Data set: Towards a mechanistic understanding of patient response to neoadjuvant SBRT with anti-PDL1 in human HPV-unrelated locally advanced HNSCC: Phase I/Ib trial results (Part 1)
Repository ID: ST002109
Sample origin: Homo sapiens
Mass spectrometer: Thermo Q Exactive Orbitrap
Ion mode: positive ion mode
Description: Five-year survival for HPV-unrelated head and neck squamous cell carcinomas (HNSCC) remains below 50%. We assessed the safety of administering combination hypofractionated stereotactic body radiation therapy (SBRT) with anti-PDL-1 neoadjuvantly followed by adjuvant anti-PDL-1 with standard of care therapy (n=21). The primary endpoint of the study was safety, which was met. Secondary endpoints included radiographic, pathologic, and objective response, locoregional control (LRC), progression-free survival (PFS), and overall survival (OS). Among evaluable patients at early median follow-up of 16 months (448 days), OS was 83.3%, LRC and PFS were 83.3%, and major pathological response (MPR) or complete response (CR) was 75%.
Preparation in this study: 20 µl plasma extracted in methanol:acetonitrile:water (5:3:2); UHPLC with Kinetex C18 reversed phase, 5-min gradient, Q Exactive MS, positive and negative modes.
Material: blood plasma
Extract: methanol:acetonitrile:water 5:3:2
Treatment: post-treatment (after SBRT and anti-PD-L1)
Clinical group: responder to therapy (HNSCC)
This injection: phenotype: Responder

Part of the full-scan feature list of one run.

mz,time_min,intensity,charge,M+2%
284.266,1.37,2.4e4,-,-
539.146,1.37,2.1e4,-,-
141.051,1.37,4.4e4,-,-
92.523,1.37,2.6e4,-,-
241.179,1.37,2.6e4,-,-
71.030,1.37,2.6e4,-,-
129.091,1.39,2.4e4,-,-
71.050,1.39,2.0e4,-,-
159.969,1.40,7.8e4,-,-
213.149,1.40,2.9e4,-,-
167.977,1.40,2.7e4,-,-
194.081,1.41,2.7e4,-,-
141.959,1.42,1.0e5,-,-
89.507,1.42,3.1e4,-,-
190.993,1.42,2.6e4,-,-
230.982,1.42,2.0e4,-,-
225.185,1.42,2.0e4,-,-
185.023,1.42,4.3e4,-,-
106.050,1.42,2.8e4,-,-
389.973,1.42,2.2e4,-,-
113.071,1.43,2.6e5,-,-
79.019,1.43,2.5e5,-,-
82.538,1.43,2.5e5,-,-
110.020,1.43,2.4e5,-,-
182.985,1.43,2.2e5,-,-
154.990,1.43,2.1e5,-,-
113.964,1.43,2.0e5,-,-
367.991,1.43,1.8e5,-,-
98.513,1.43,1.7e5,-,-
137.987,1.43,1.0e5,-,-
309.986,1.43,4.9e4,-,-
154.967,1.43,3.8e4,-,-
104.031,1.43,3.4e4,-,-
279.056,1.43,3.3e4,-,-
297.242,1.43,3.1e4,-,-
121.040,1.43,2.8e4,-,-
200.972,1.44,1.4e5,-,-
99.056,1.44,1.3e5,-,-
140.071,1.44,7.2e4,-,-
131.974,1.44,6.8e4,-,-
91.028,1.44,6.3e4,-,-
87.056,1.44,4.9e4,-,-
208.039,1.44,4.1e4,-,-
185.154,1.44,3.8e4,-,-
180.065,1.44,3.6e4,-,-
162.007,1.44,3.5e4,-,-
150.027,1.44,3.4e4,-,-
169.097,1.44,3.2e4,-,-
156.027,1.44,2.8e4,-,-
131.070,1.44,2.8e4,-,-
127.058,1.44,2.6e4,-,-
211.133,1.44,2.6e4,-,-
129.102,1.44,2.4e4,-,-
179.107,1.44,2.2e4,-,-
138.066,1.44,3.1e4,-,-
125.038,1.44,2.6e4,-,-
285.069,1.44,2.4e4,-,-
227.164,1.45,2.8e4,-,-
357.066,1.45,2.5e4,-,-
127.076,1.46,6.7e4,-,-
216.048,1.46,5.0e4,-,-
227.064,1.46,4.8e4,-,-
193.122,1.46,2.3e4,-,-
263.087,1.47,2.7e5,1,-
98.014,1.47,4.8e4,-,-
152.036,1.47,4.1e4,-,-
235.132,1.47,3.7e4,-,-
168.102,1.47,2.7e4,-,-
182.058,1.47,2.5e4,-,-
269.107,1.47,2.4e4,-,-
159.065,1.47,2.4e4,-,-
118.035,1.47,2.1e4,-,-
106.050,1.48,2.3e4,-,-
100.025,1.48,6.8e4,-,-
269.247,1.49,3.7e4,-,-
126.066,1.49,3.4e4,-,-
109.029,1.49,2.8e4,-,-
556.173,1.50,1.3e5,-,-
538.147,1.50,4.4e4,-,-
128.062,1.50,3.6e4,-,-
188.128,1.50,3.5e4,-,-
273.048,1.50,2.9e4,-,-
150.077,1.50,2.9e4,-,-
113.108,1.50,2.6e4,-,-
323.980,1.51,1.1e5,-,-
306.014,1.51,7.3e4,-,-
261.039,1.51,5.4e4,-,-
276.004,1.51,4.0e4,-,-
233.138,1.51,4.0e4,-,-
164.067,1.51,3.8e4,-,-
109.076,1.51,3.7e4,-,-
684.202,1.51,3.6e4,-,-
112.967,1.51,3.2e4,-,-
129.139,1.51,3.1e4,-,-
658.223,1.51,2.9e4,-,-
141.066,1.51,4.3e4,-,-
325.977,1.51,4.1e4,-,-
253.216,1.51,3.3e4,-,-
127.058,1.51,3.1e4,-,-
164.070,1.51,2.8e4,-,-
213.149,1.52,3.6e4,-,-
225.185,1.52,3.0e4,-,-
148.097,1.52,2.9e4,-,-
183.138,1.53,4.0e4,-,-
121.101,1.53,3.0e4,-,-
135.117,1.53,2.2e4,-,-
180.102,1.53,3.7e4,-,-
237.221,1.53,2.5e4,-,-
127.075,1.54,7.3e4,-,-
146.053,1.54,5.2e4,-,-
612.162,1.54,4.3e4,-,-
141.102,1.54,3.2e4,-,-
241.074,1.54,2.7e4,-,-
594.157,1.55,3.2e4,-,-
166.050,1.55,2.9e4,-,-
225.060,1.55,9.4e4,-,-
698.168,1.55,4.5e4,-,-
305.030,1.55,4.1e4,-,-
318.059,1.55,3.2e4,-,-
207.086,1.55,3.1e4,-,-
69.034,1.55,2.9e4,-,-
329.030,1.56,3.0e5,-,-
178.084,1.56,2.3e5,-,-
344.014,1.56,1.9e5,-,-
337.062,1.56,1.5e5,-,-
302.020,1.56,1.5e5,-,-
464.084,1.56,1.1e5,-,-
324.217,1.56,8.2e4,-,-
225.043,1.56,6.6e4,-,-
127.087,1.56,5.8e4,-,-
213.185,1.56,5.6e4,-,-
215.043,1.56,5.5e4,-,-
507.124,1.56,5.5e4,-,-
297.020,1.56,5.5e4,-,-
285.040,1.56,5.4e4,-,-
141.066,1.56,5.3e4,-,-
116.002,1.56,4.3e4,-,-
181.988,1.56,4.2e4,-,-
175.773,1.56,3.9e4,-,-
667.176,1.56,3.8e4,-,-
132.085,1.56,3.4e4,-,-
178.415,1.56,3.4e4,-,-
187.000,1.56,3.1e4,-,-
263.149,1.56,2.9e4,-,-
178.991,1.56,2.9e4,-,-
182.093,1.56,2.7e4,-,-
207.033,1.56,2.6e4,-,-
107.071,1.56,2.5e4,-,-
128.062,1.56,2.5e4,-,-
359.028,1.56,2.5e4,-,-
244.014,1.57,1.8e5,-,-
224.067,1.57,4.4e4,-,-
353.036,1.57,4.3e4,-,-
174.012,1.57,3.5e4,-,-
211.169,1.57,3.2e4,-,-
85.040,1.57,3.2e4,-,-
184.097,1.57,3.1e4,-,-
374.098,1.57,2.9e4,-,-
332.119,1.57,4.4e4,-,-
209.153,1.57,3.9e4,-,-
363.035,1.58,7.2e4,-,-
295.922,1.58,6.1e4,-,-
290.313,1.58,5.4e4,-,-
704.211,1.58,4.6e4,-,-
89.507,1.58,4.4e4,-,-
297.243,1.58,4.1e4,-,-
147.065,1.58,3.8e4,-,-
354.012,1.58,2.9e4,-,-
536.165,1.58,2.8e4,-,-
200.092,1.58,2.3e4,-,-
228.232,1.58,4.4e4,-,-
101.035,1.59,3.3e4,-,-
135.117,1.60,3.8e4,-,-
107.086,1.60,3.1e4,-,-
138.066,1.60,2.7e4,-,-
89.072,1.60,2.5e4,-,-
255.232,1.61,1.1e5,-,-
153.055,1.61,3.3e4,-,-
158.117,1.61,2.3e4,-,-
227.164,1.61,3.4e4,-,-
135.048,1.61,3.3e4,-,-
76.077,1.61,2.2e4,-,-
580.094,1.62,2.8e5,1,-
70.013,1.62,1.2e5,-,-
295.924,1.62,1.1e5,-,-
117.055,1.62,9.8e4,-,-
292.959,1.62,7.0e4,-,-
373.017,1.62,4.5e4,-,-
185.117,1.62,4.1e4,-,-
338.017,1.62,3.9e4,-,-
172.956,1.62,3.3e4,-,-
159.102,1.62,2.8e4,-,-
65.425,1.62,2.7e4,-,-
140.011,1.62,2.4e4,-,-
114.972,1.62,3.3e4,-,-
221.117,1.62,2.8e4,-,-
163.112,1.62,2.7e4,-,-
194.081,1.62,2.5e4,-,-
88.024,1.63,8.1e4,-,-
814.178,1.63,6.8e4,1,-
123.081,1.63,4.4e4,-,-
117.074,1.63,2.9e4,-,-
188.092,1.63,2.5e4,-,-
872.183,1.63,6.6e4,1,-
139.112,1.63,5.4e4,-,-
69.071,1.63,2.4e4,-,-
224.063,1.64,1.2e5,-,-
667.175,1.64,4.0e4,-,-
83.537,1.64,3.7e4,-,-
388.046,1.64,3.3e4,-,-
180.065,1.64,3.2e4,-,-
266.160,1.64,2.4e4,-,-
355.025,1.64,9.7e4,-,-
127.075,1.64,5.6e4,-,-
299.079,1.64,5.4e4,-,-
481.157,1.64,5.2e4,-,-
513.094,1.64,4.7e4,-,-
391.284,1.64,4.3e4,-,-
337.014,1.65,2.4e5,-,-
373.097,1.65,1.4e5,1,-
283.263,1.65,1.3e5,-,-
354.040,1.65,1.1e5,-,-
369.025,1.65,9.9e4,-,-
249.108,1.65,7.4e4,-,-
224.128,1.65,5.9e4,-,-
660.081,1.65,5.8e4,-,-
281.051,1.65,5.5e4,-,-
73.066,1.65,4.3e4,-,-
172.206,1.65,4.2e4,-,-
640.104,1.65,3.9e4,-,-
539.146,1.65,3.3e4,-,-
213.149,1.65,3.3e4,-,-
730.242,1.65,2.9e4,-,-
84.960,1.65,2.8e4,-,-
121.040,1.66,5.7e4,-,-
148.097,1.66,2.9e4,-,-
129.091,1.66,3.3e4,-,-
200.201,1.67,4.0e4,-,-
175.031,1.67,2.9e5,2,-
237.096,1.67,2.7e5,-,-
194.118,1.67,2.7e5,-,-
236.090,1.67,1.7e5,-,-
233.077,1.67,1.4e5,-,-
149.045,1.67,1.3e5,-,-
120.085,1.67,7.4e4,-,-
156.065,1.67,6.3e4,-,-
137.065,1.67,6.2e4,-,-
170.045,1.67,5.7e4,-,-
393.001,1.67,4.9e4,-,-
138.091,1.67,4.8e4,-,-
166.050,1.67,4.2e4,-,-
195.102,1.67,3.9e4,-,-
190.107,1.67,3.5e4,-,-
180.102,1.67,3.0e4,-,-
211.133,1.67,3.0e4,-,-
210.061,1.67,2.9e4,-,-
131.070,1.67,2.5e4,-,-
129.102,1.68,1.0e5,-,-
227.200,1.68,7.4e4,-,-
348.014,1.68,6.0e4,-,-
210.112,1.68,5.6e4,-,-
122.097,1.68,5.3e4,-,-
269.247,1.68,4.7e4,-,-
132.085,1.68,4.4e4,-,-
141.055,1.68,3.9e4,-,-
360.151,1.68,3.8e4,-,-
141.051,1.68,4.0e4,-,-
389.111,1.69,2.5e5,-,-
629.195,1.69,2.3e5,-,-
372.022,1.69,1.3e5,-,-
351.012,1.69,1.2e5,-,-
607.170,1.69,1.1e5,-,-
464.131,1.69,1.0e5,-,-
149.071,1.69,7.2e4,-,-
140.070,1.69,6.6e4,-,-
103.059,1.69,6.5e4,-,-
130.069,1.69,6.4e4,-,-
354.012,1.69,5.7e4,-,-
181.122,1.69,5.2e4,-,-
191.091,1.69,5.2e4,-,-
299.105,1.69,5.2e4,-,-
528.186,1.69,5.1e4,-,-
641.107,1.69,4.8e4,-,-
447.117,1.69,4.7e4,-,-
202.107,1.69,4.2e4,-,-
223.169,1.69,4.1e4,-,-
222.112,1.69,3.8e4,-,-
113.024,1.69,2.8e4,-,-
143.034,1.70,2.1e5,-,-
146.060,1.70,2.0e5,-,-
629.105,1.70,1.7e5,-,-
930.189,1.70,1.4e5,-,-
480.157,1.70,1.4e5,-,-
178.550,1.70,4.7e4,-,-
126.066,1.70,4.7e4,-,-
73.399,1.70,2.6e4,-,-
271.227,1.71,7.3e4,-,-
155.070,1.71,5.6e4,-,-
305.086,1.71,5.5e4,-,-
878.279,1.71,5.5e4,-,-
955.198,1.71,5.1e4,-,-
167.081,1.71,3.9e4,-,-
612.163,1.71,3.3e4,-,-
166.086,1.71,2.7e5,-,-
240.180,1.71,1.4e5,-,-
111.056,1.71,1.3e5,-,-
378.041,1.71,1.2e5,-,-
290.300,1.71,9.5e4,-,-
145.097,1.71,9.4e4,-,-
295.935,1.71,9.3e4,-,-
192.138,1.71,9.1e4,-,-
197.067,1.71,8.5e4,-,-
196.096,1.71,8.3e4,-,-
133.086,1.71,7.5e4,-,-
241.216,1.71,6.1e4,-,-
629.151,1.71,6.1e4,-,-
151.075,1.71,5.8e4,-,-
761.266,1.71,5.7e4,-,-
126.091,1.72,2.3e5,-,-
527.183,1.72,1.9e5,-,-
290.313,1.72,1.8e5,-,-
295.922,1.72,1.6e5,-,-
102.536,1.72,1.6e5,-,-
100.113,1.72,1.1e5,-,-
111.541,1.72,1.1e5,-,-
175.012,1.72,7.6e4,-,-
140.011,1.72,6.9e4,-,-
141.066,1.72,6.5e4,-,-
145.061,1.72,6.4e4,-,-
931.190,1.72,6.2e4,-,-
128.042,1.72,4.5e4,-,-
191.103,1.72,2.3e5,-,-
203.066,1.72,2.2e5,-,-
304.175,1.72,2.0e5,-,-
117.058,1.72,2.0e5,-,-
508.188,1.72,1.8e5,1,-
639.103,1.72,1.6e5,-,-
219.123,1.72,1.6e5,-,-
125.071,1.72,1.5e5,-,-
630.192,1.72,1.5e5,-,-
877.278,1.72,1.4e5,-,-
72.045,1.72,1.3e5,-,-
95.044,1.72,1.1e5,-,-
236.149,1.72,1.1e5,-,-
702.213,1.72,1.1e5,-,-
390.112,1.72,9.9e4,-,-
296.148,1.72,9.8e4,-,-
195.993,1.72,9.4e4,-,-
174.149,1.72,9.4e4,-,-
411.172,1.72,8.9e4,-,-
120.081,1.72,8.8e4,-,-
143.118,1.72,8.6e4,-,-
140.071,1.72,7.7e4,-,-
150.128,1.72,7.5e4,-,-
465.127,1.72,7.5e4,-,-
287.149,1.72,7.3e4,-,-
125.107,1.72,6.0e4,-,-
634.105,1.72,5.9e4,-,-
208.039,1.72,5.7e4,-,-
684.202,1.72,5.5e4,-,-
122.071,1.72,5.1e4,-,-
704.211,1.72,4.3e4,-,-
73.399,1.72,4.1e4,-,-
128.062,1.72,3.9e4,-,-
183.138,1.72,3.9e4,-,-
463.130,1.73,2.9e5,-,-
170.060,1.73,2.9e5,-,-
202.086,1.73,2.7e5,-,-
123.041,1.73,2.6e5,-,-
143.073,1.73,2.5e5,-,-
555.176,1.73,2.4e5,-,-
256.175,1.73,2.3e5,-,-
349.018,1.73,2.3e5,-,-
147.076,1.73,2.3e5,-,-
582.206,1.73,2.1e5,1,32
102.128,1.73,1.9e5,-,-
342.014,1.73,1.8e5,-,-
623.135,1.73,1.6e5,1,-
550.098,1.73,1.5e5,-,-
182.069,1.73,1.4e5,-,-
227.079,1.73,1.4e5,-,-
549.109,1.73,1.3e5,-,-
195.113,1.73,1.3e5,-,-
175.071,1.73,1.3e5,-,-
115.055,1.73,1.3e5,-,-
124.087,1.73,1.1e5,-,-
656.224,1.73,1.0e5,1,45
94.546,1.73,1.0e5,-,-
299.061,1.73,1.0e5,-,-
223.988,1.73,9.2e4,-,-
73.533,1.73,8.8e4,-,-
609.145,1.73,8.8e4,-,-
203.081,1.73,8.6e4,-,-
370.023,1.73,8.3e4,-,-
125.082,1.73,8.0e4,-,-
264.180,1.73,7.8e4,-,-
174.012,1.73,7.7e4,-,-
280.162,1.73,7.6e4,-,-
537.149,1.73,7.4e4,-,-
94.547,1.73,7.1e4,-,-
